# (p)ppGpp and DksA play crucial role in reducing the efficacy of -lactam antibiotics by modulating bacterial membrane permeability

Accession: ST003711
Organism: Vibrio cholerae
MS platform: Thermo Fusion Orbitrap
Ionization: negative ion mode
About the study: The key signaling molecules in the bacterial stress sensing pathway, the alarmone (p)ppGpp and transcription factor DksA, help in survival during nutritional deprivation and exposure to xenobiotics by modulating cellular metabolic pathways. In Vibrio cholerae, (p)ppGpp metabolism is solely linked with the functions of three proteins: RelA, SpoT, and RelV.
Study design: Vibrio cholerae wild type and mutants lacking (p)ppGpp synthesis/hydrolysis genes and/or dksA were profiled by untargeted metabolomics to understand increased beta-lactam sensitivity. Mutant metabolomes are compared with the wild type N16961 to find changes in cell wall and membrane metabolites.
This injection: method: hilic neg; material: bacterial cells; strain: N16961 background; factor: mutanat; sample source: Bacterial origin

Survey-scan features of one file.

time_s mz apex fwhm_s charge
173 314.726 3.2e4 46 -
173 410.624 3.1e4 14 -
173 242.790 3.1e4 27 -
173 558.489 2.8e4 14 -
173 434.266 2.6e4 16 -
173 540.518 2.6e4 18 -
173 374.245 2.5e4 53 -
173 404.632 2.5e4 37 -
173 392.653 2.4e4 18 -
173 464.588 2.4e4 37 -
173 466.585 2.3e4 41 -
173 390.655 2.3e4 41 -
173 554.495 2.2e4 16 -
173 240.793 2.2e4 46 -
173 365.247 2.1e4 11 -
173 630.425 2.1e4 14 -
173 117.929 2.1e4 18 -
173 614.451 2.1e4 12 -
173 542.515 2.0e4 14 -
173 706.355 1.9e4 12 -
173 115.921 1.9e4 21 -
173 468.583 1.8e4 35 -
173 262.759 1.8e4 27 -
173 166.835 1.8e4 9 -
173 486.554 1.7e4 14 -
173 320.717 1.7e4 16 -
173 283.052 1.6e4 7 -
173 164.838 1.6e4 9 -
173 189.040 1.6e4 12 -
173 616.448 1.5e4 35 -
173 255.064 1.5e4 7 -
173 628.428 1.4e4 34 -
173 244.787 1.4e4 50 -
173 692.378 1.4e4 35 -
173 394.650 1.3e4 16 -
173 413.105 1.3e4 25 -
173 375.275 1.3e4 30 -
173 222.968 1.3e4 11 -
173 155.911 1.3e4 11 -
173 612.454 1.3e4 16 -
